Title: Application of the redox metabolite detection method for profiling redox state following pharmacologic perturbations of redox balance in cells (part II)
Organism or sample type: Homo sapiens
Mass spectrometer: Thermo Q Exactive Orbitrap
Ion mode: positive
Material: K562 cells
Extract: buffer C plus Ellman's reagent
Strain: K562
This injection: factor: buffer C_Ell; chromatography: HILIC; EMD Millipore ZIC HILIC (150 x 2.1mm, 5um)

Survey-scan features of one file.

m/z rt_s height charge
139.050 323 1.3e5 -
252.101 323 1.3e5 -
294.054 323 1.3e5 -
784.582 323 1.2e5 -
325.143 323 1.1e5 -
74.060 323 1.1e5 -
560.414 323 1.0e5 -
526.221 323 1.0e5 -
774.598 323 9.7e4 -
140.070 323 9.4e4 -
352.320 323 8.5e4 -
145.170 323 7.6e4 -
394.352 323 6.9e4 -
221.092 325 7.3e5 -
249.184 325 3.9e5 -
227.139 325 3.6e5 -
331.001 325 3.2e5 -
158.154 325 2.9e5 -
194.117 325 2.6e5 -
759.571 325 2.1e5 -
122.096 325 1.9e5 -
184.181 325 1.8e5 -
774.633 325 1.3e5 -
664.460 325 1.2e5 -
772.969 325 1.1e5 -
748.613 325 1.1e5 -
450.933 325 1.1e5 -
567.084 325 1.1e5 -
440.267 325 1.1e5 -
208.064 325 1.0e5 -
358.197 325 1.0e5 -
482.405 325 9.8e4 -
173.128 325 8.8e4 -
820.915 325 8.0e4 -
293.020 325 7.9e4 -
235.080 325 7.6e4 -
432.237 325 6.8e4 -
132.108 327 6.5e5 -
228.097 327 4.6e5 -
244.190 327 1.8e5 -
652.030 327 1.7e5 -
114.055 327 1.6e5 -
261.242 327 1.1e5 -
300.201 327 1.0e5 -
228.123 327 9.6e4 -
358.295 327 9.4e4 -
159.076 327 7.2e4 -
202.108 327 6.1e4 -
126.091 327 5.7e4 -
204.111 329 6.0e5 -
85.028 329 3.7e5 -
121.072 329 2.4e5 -
231.097 329 2.2e5 -
205.117 329 1.7e5 -
204.105 329 1.5e5 -
164.070 329 9.9e4 -
206.048 329 5.8e4 -
428.275 331 1.6e5 -
227.086 331 1.6e5 -
320.133 331 1.4e5 -
358.233 331 1.1e5 -
374.062 331 9.7e4 -
265.179 331 8.4e4 -
456.917 331 8.4e4 -
120.055 331 7.0e4 -
133.072 331 6.7e4 -
201.087 331 6.5e4 -
174.127 331 6.1e4 -
125.036 331 6.0e4 -
214.180 331 5.0e4 -
170.129 331 4.9e4 -
173.092 334 1.0e6 -
339.263 334 7.3e5 1
155.081 334 6.2e5 -
205.120 334 4.6e5 -
266.088 334 4.0e5 -
202.119 334 4.0e5 -
204.108 334 2.7e5 -
76.076 334 2.5e5 -
204.200 334 2.3e5 -
448.363 334 1.4e5 -
383.399 334 7.4e4 -
203.726 334 7.0e4 -
284.196 336 8.9e5 -
85.028 336 4.8e5 -
145.049 336 3.6e5 -
239.148 336 2.6e5 -
100.112 336 1.4e5 -
102.091 336 1.4e5 -
176.092 336 1.1e5 -
464.373 336 1.0e5 -
436.341 336 9.4e4 -
560.469 336 8.0e4 -
532.439 336 7.6e4 -
219.195 336 6.3e4 -
204.523 336 6.1e4 -
227.175 338 1.2e5 -
116.107 338 9.2e4 -
186.112 338 5.7e4 -
298.096 340 2.1e5 -
